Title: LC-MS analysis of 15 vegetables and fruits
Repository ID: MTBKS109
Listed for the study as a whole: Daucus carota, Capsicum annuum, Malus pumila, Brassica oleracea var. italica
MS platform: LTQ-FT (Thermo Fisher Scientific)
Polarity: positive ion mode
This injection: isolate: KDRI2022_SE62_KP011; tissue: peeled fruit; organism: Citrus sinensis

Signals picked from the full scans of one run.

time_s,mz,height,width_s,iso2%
3629,667.165,6.3e4,30,-
3629,533.236,1.9e4,15,-
3637,751.769,1.3e4,64,-
3637,395.221,6.8e3,103,-
3641,279.158,6.0e3,30,-
3646,1132.507,7.0e4,21,-
3646,566.758,2.3e4,14,-
3650,502.263,2.3e4,23,-
3650,523.190,1.6e4,27,-
3650,959.684,1.5e4,95,-
3654,613.284,2.3e4,21,-
3654,507.219,2.3e4,30,-
3654,467.226,1.1e4,39,-
3654,611.196,1.0e4,67,-
3657,648.322,2.6e4,29,-
3657,595.274,2.4e4,21,-
3657,668.179,1.5e4,26,-
3657,629.280,8.5e3,25,-
3657,345.278,5.8e3,20,-
3657,385.092,4.5e3,25,-
3661,483.222,1.9e4,17,-
3661,684.192,1.4e4,72,-
3661,145.049,4.5e3,46,-
3667,751.780,1.0e4,37,-
3679,967.423,1.4e4,36,-
3679,224.011,6.4e3,39,-
3683,390.267,5.1e3,31,-
3689,747.089,2.6e4,142,-
3689,620.270,2.5e4,13,-
3693,392.285,6.2e3,35,-
3693,373.239,6.0e3,54,-
3700,798.317,2.0e4,13,-
3700,745.272,1.7e4,19,-
3706,843.097,2.4e4,123,-
3706,393.102,1.6e4,43,-
3706,613.689,1.5e4,26,-
3706,847.067,1.3e4,183,-
3709,547.238,1.1e5,19,-
3709,564.264,5.3e4,19,-
3709,529.228,4.9e4,15,-
3709,673.221,3.5e4,94,-
3709,569.220,2.5e4,15,-
3709,325.212,7.2e3,88,-
3712,751.776,1.2e4,15,-
3715,295.226,3.2e4,20,-
3715,348.274,2.9e4,23,-
3715,353.229,2.6e4,20,-
3715,313.237,1.9e4,23,-
3715,959.677,1.5e4,77,-
3715,846.065,1.1e4,23,-
3715,199.029,8.5e3,49,-
3715,239.212,6.8e3,68,-
3718,213.148,1.1e4,20,-
3725,657.273,2.1e4,14,-
3725,674.901,6.0e3,20,-
3729,646.308,2.1e4,24,-
3729,959.669,1.5e4,23,-
3729,745.549,7.8e3,43,-
3733,525.267,1.2e4,24,-
3735,629.279,2.4e4,13,-
3738,480.352,2.9e4,14,-
3738,613.690,2.0e4,24,-
3738,846.068,1.2e4,14,-
3738,749.415,9.6e3,28,-
3742,383.258,6.8e3,20,-
3746,244.190,7.2e4,21,-
3746,226.180,3.1e4,21,-
3746,964.817,2.4e4,66,-
3746,266.172,1.5e4,14,-
3749,325.212,9.0e3,29,-
3752,387.206,6.4e3,27,-
3756,246.133,7.4e3,124,-
3760,675.751,3.5e4,19,-
3760,615.790,1.6e4,123,-
3768,751.771,1.2e4,46,-
3768,676.595,8.8e3,27,-
3772,939.426,2.2e4,16,-
3776,629.297,8.1e4,20,-
3780,673.643,9.6e3,97,-
3785,674.912,7.7e3,47,-
3790,962.246,2.0e4,217,-
3790,670.709,1.3e4,155,-
3790,239.212,6.0e3,39,-
3796,902.450,4.7e4,25,-
3796,451.726,2.6e4,19,-
3796,329.101,1.4e4,23,-
3796,383.259,8.9e3,55,-
3801,673.222,4.5e4,49,-
3801,674.483,1.9e4,231,-
3801,371.224,7.2e3,61,-
3806,235.169,8.6e3,23,-
3810,613.301,5.8e4,21,-
3810,614.307,4.3e4,41,-
3813,509.235,1.9e4,21,-
3813,629.284,1.8e4,30,-
3813,613.693,1.2e4,50,-
3817,355.227,9.8e3,41,-
3817,345.282,6.7e3,84,-
3822,675.749,3.9e4,40,-
3826,304.284,5.3e4,20,-
3826,303.086,2.4e4,40,-
3831,1115.503,5.7e4,20,-
3831,627.261,2.3e4,23,-
3831,676.593,1.0e4,33,-
3837,371.226,6.1e3,23,-
3842,397.227,8.1e3,39,-
3854,381.244,1.4e4,35,-
3856,325.213,8.0e3,44,-
3856,392.285,5.4e3,55,-
3861,561.193,1.2e4,34,-
3864,959.680,1.9e4,174,-
3864,675.324,8.8e3,83,-
3867,673.219,5.8e4,38,-
3867,964.825,2.7e4,232,-
3867,843.096,2.7e4,146,-
3867,967.429,1.7e4,55,-
3867,670.703,1.5e4,52,-
3867,271.188,1.1e4,136,-
3870,614.740,4.2e4,231,-
3870,690.534,3.6e4,18,-
3870,688.519,3.6e4,15,-
3870,750.204,3.5e4,165,-
3870,298.274,3.1e4,12,-
3870,612.646,2.9e4,255,-
3870,615.792,2.1e4,60,-
3870,675.539,1.8e4,9,-
3870,967.413,1.8e4,96,-
3870,751.781,1.6e4,41,-
3876,1127.633,1.6e4,24,-
3876,359.112,1.1e4,14,-
3879,736.347,2.5e4,14,-
3879,199.029,5.3e3,15,-
3891,487.214,2.8e4,13,-
3891,465.232,2.5e4,17,-
3891,482.260,2.0e4,14,-
3904,254.102,8.1e3,97,-
3912,676.598,1.2e4,79,-
3912,395.222,1.0e4,95,-
3916,230.248,4.5e4,15,-
3916,397.226,1.5e4,23,-
3916,383.260,8.7e3,69,-
3916,595.145,8.3e3,23,-
3919,298.274,2.4e4,15,-
3923,344.268,7.8e3,74,-
3923,373.239,7.7e3,50,-
3938,343.295,3.2e4,19,-
3938,299.305,2.8e4,16,-
3942,846.075,1.0e4,38,-
3942,373.239,6.8e3,46,-
3947,379.211,1.4e4,19,-
3947,195.088,8.6e3,157,-
3950,1124.110,1.3e4,32,-
3954,656.526,3.0e4,15,-
3954,672.518,2.3e4,19,-
3954,962.245,2.1e4,77,-
3958,841.125,1.1e4,31,-
3958,847.063,9.0e3,43,-
3962,318.300,4.6e4,16,-
3970,355.229,1.5e4,202,-
3970,397.233,1.1e4,54,-
3970,675.328,5.5e3,23,-
3974,441.210,2.1e4,18,-
3974,383.259,7.6e3,51,-
3978,381.243,1.6e4,31,-
3978,376.287,1.0e4,31,-
3989,314.268,2.0e4,23,-
3989,749.419,8.6e3,57,-
3989,246.133,7.6e3,52,-
3996,677.019,7.1e4,40,-
3996,750.204,6.8e4,32,-
3996,676.552,6.2e4,15,-
3996,747.089,5.3e4,40,-
3996,690.534,4.9e4,15,-
3996,843.096,4.7e4,47,-
3996,671.965,4.3e4,28,-
3996,962.241,4.3e4,61,-
3996,615.792,3.7e4,33,-
3996,750.987,2.7e4,32,-
3996,613.693,2.6e4,62,-
3996,670.710,2.5e4,58,-
3996,751.768,2.3e4,32,-
3996,611.952,2.2e4,20,-
3996,610.566,2.0e4,186,-
3996,325.212,1.4e4,40,-
3996,230.102,1.1e4,36,-
4001,675.749,7.6e4,51,-
4001,748.644,4.7e4,23,-
4001,300.289,4.7e4,15,-
4001,692.547,4.0e4,19,-
4001,612.646,3.6e4,50,-
4001,967.414,3.0e4,63,-
4001,959.685,2.9e4,24,-
4001,839.170,2.2e4,33,-
4001,673.643,1.6e4,43,-
4004,614.294,3.8e4,44,-
4004,674.482,2.8e4,185,-
4004,672.798,1.3e4,27,-
4017,611.604,7.8e3,32,-
4021,847.053,9.3e3,36,-
4025,397.234,1.2e4,40,-
4028,300.289,6.3e4,19,-
4032,344.268,7.8e3,29,-
4036,381.226,3.3e4,19,-
4036,357.245,1.5e4,177,-
4039,1120.605,1.3e4,22,-
4039,342.253,1.1e4,34,-
4039,673.635,8.6e3,50,-
4039,253.085,4.8e3,45,-
4047,1124.104,9.9e3,27,-
4055,612.646,2.0e4,46,-
4059,411.196,7.4e3,145,-
4062,676.599,1.1e4,68,-
4062,394.908,1.0e4,43,-
4062,1122.353,8.6e3,15,-
4066,373.127,6.8e4,24,-
4066,389.123,2.6e4,24,-
4066,614.296,2.2e4,28,-
4066,751.769,1.3e4,97,-
4066,339.235,6.9e3,89,-
4083,318.300,3.8e4,24,-
4083,750.992,1.0e4,27,-
4087,381.243,2.3e4,172,-
4093,748.642,2.1e4,128,-
4093,1125.863,9.4e3,41,-
4093,239.211,8.7e3,89,-
4096,395.221,1.4e4,56,-
4100,843.095,2.3e4,49,-
4100,674.482,1.8e4,21,-
4100,675.324,1.0e4,39,-
4103,583.254,6.7e4,20,-
4103,617.260,2.3e4,15,-
4103,1122.354,9.7e3,21,-
4103,254.103,6.4e3,97,-
4112,313.237,2.1e4,25,-
4112,390.264,7.7e3,42,-
4116,612.645,2.3e4,156,-
4116,847.057,1.2e4,56,-
4116,271.188,1.1e4,108,-
4116,207.159,8.3e3,112,-
4121,332.315,1.1e5,20,-
4121,329.284,6.6e3,21,-
4125,312.289,3.3e4,15,-
4125,846.070,1.1e4,28,-
4132,342.251,7.3e3,23,-
4136,382.246,9.7e3,39,-
4136,196.017,8.8e3,178,-
4136,271.210,6.7e3,31,-
4140,282.279,7.1e4,19,-
4144,673.220,4.6e4,131,-
4144,295.227,5.5e3,30,-
4148,964.826,2.2e4,255,-
4148,962.246,2.1e4,92,-
4148,671.963,2.1e4,105,-
4148,959.676,1.7e4,98,-
4151,316.284,8.6e3,44,-
4163,675.327,7.9e3,18,-
4167,392.284,7.1e3,41,-
4170,751.778,1.1e4,54,-
4170,325.213,6.6e3,29,-
4174,332.315,6.4e4,18,-
4174,967.420,1.5e4,178,-
4177,383.259,1.2e4,278,-
4177,383.200,5.1e3,34,-
4181,382.247,9.1e3,34,-
4181,311.222,7.6e3,38,-
4181,363.290,6.4e3,49,-
4185,342.300,1.7e4,16,-
4185,846.063,9.8e3,25,-
4193,373.241,9.4e3,146,-
4198,403.138,3.1e4,25,-
4206,839.164,1.0e4,66,-
4206,614.035,7.8e3,34,-
4210,450.261,4.1e4,21,-
4210,674.482,2.2e4,168,-
4210,376.287,1.3e4,243,-
4210,611.952,9.5e3,25,-
4210,966.121,7.6e3,38,-
4215,228.196,9.0e4,33,-
4215,229.180,1.4e4,33,-
4215,254.102,5.9e3,25,-
4223,512.228,8.2e4,25,-
4223,355.229,1.9e4,251,-
4231,302.305,8.2e4,17,-
4231,675.320,8.8e3,85,-
4231,195.088,6.5e3,41,-
4231,383.203,5.5e3,53,-
4235,962.245,2.2e4,48,-
4235,390.267,7.9e3,91,-
4239,196.017,6.7e3,97,-
4243,425.289,1.0e4,28,-
4251,583.254,7.9e4,22,-
4251,599.249,2.6e4,21,-
4251,617.261,1.6e4,21,-
4257,343.266,4.2e4,370,-
4267,373.239,1.1e4,144,-
4267,311.222,7.5e3,63,-
4272,411.195,1.0e4,19,-
4272,271.211,6.9e3,28,-
4276,333.263,3.9e4,20,-
4276,297.242,1.0e4,34,-
4279,341.250,4.3e4,356,-
4279,381.243,2.4e4,104,-
4279,750.985,8.2e3,39,-
4282,330.301,2.0e4,12,-
4282,450.262,1.5e4,20,-
4282,195.087,5.6e3,52,-
4288,368.585,1.2e4,28,-
4292,677.373,1.2e5,18,-
4292,699.355,9.0e4,18,-
4292,659.363,6.7e4,18,-
4292,353.268,6.2e4,18,-
4292,497.310,3.9e4,18,-
4292,715.330,2.9e4,14,-
4292,843.097,2.4e4,194,-
4292,246.134,9.4e3,34,-
4295,515.321,2.1e4,18,-
4295,342.253,1.1e4,187,-
4299,327.337,6.6e4,17,-
4299,359.261,1.9e4,358,-
4299,465.298,1.8e4,99,-
4303,253.086,6.5e3,34,-
4308,613.693,1.4e4,120,-
4313,383.257,9.7e3,23,-
4316,343.117,1.8e4,24,-
4316,343.081,1.5e4,19,-
4319,239.211,9.2e3,39,-
4323,397.220,1.4e4,104,-
4323,846.070,1.1e4,25,-
4331,492.308,6.8e4,24,-
4333,696.466,5.6e4,20,-
4333,847.062,1.1e4,28,-
4333,673.646,9.2e3,27,-
4336,583.254,4.7e4,19,-
4336,457.233,2.3e4,13,-
4336,490.242,1.8e4,30,-
4336,230.102,9.7e3,42,-
4336,271.209,6.9e3,34,-
4339,795.333,1.2e5,19,-
4339,432.238,8.4e4,30,-
4339,344.316,3.1e4,13,-
4339,671.963,2.4e4,158,-
4339,471.247,2.1e4,19,-
4339,599.248,1.8e4,16,-
4339,369.224,9.3e3,26,-
4343,418.222,9.0e4,30,-
4343,267.122,3.6e4,23,-
4343,602.295,2.7e4,30,-
4343,285.133,2.7e4,19,-
4343,485.287,1.9e4,56,-
4343,581.258,1.5e4,23,-
4343,385.165,1.4e4,23,-
4343,325.112,8.2e3,33,-
4347,502.243,2.9e4,30,-
4347,344.267,8.9e3,32,-
4354,271.188,7.2e4,40,-
4354,266.233,2.8e4,32,-
4357,287.162,8.4e3,21,-
4385,839.165,1.1e5,40,-
4385,675.333,1.1e5,29,-
4385,676.597,1.0e5,34,-
4385,563.832,9.7e4,29,-
4385,613.691,9.3e4,38,-
4385,253.067,8.9e4,30,-
4385,253.121,8.2e4,33,-
4393,253.060,6.9e4,29,-
4410,335.257,6.8e4,18,-
4413,262.143,6.6e4,22,-
4413,249.206,3.7e4,279,-
4424,286.310,3.1e4,12,-
4441,346.331,3.6e4,15,-
4441,387.181,2.8e4,27,-
4441,464.277,2.4e4,24,-
4441,271.188,1.6e4,131,-
4445,611.609,1.1e4,18,-
4448,1120.610,1.9e4,29,-
4452,324.207,3.3e4,975,-
4461,640.351,1.3e4,28,-
4470,383.259,1.5e4,161,-
4470,839.159,1.5e4,55,-
4474,438.261,2.7e4,17,-
4474,437.266,9.3e3,24,-
4478,751.770,1.3e4,51,-
4483,839.175,1.4e4,25,-
4483,399.236,5.2e3,33,-
4487,391.284,1.9e4,536,-
4487,254.103,7.9e3,44,-
4487,297.242,7.9e3,61,-
4487,255.092,4.9e3,37,-
4491,204.086,2.3e4,860,-
4491,196.016,6.0e3,35,-
4496,311.257,2.1e4,18,-
4496,382.245,7.1e3,40,-
4500,250.210,6.2e3,45,-
4504,846.071,1.6e4,57,-
4507,1120.600,1.7e4,65,-
4513,751.764,1.3e4,31,-
4517,464.272,1.1e4,25,-
4530,373.091,6.4e4,26,-
4530,827.251,3.9e4,17,-
4530,388.115,3.5e4,26,-
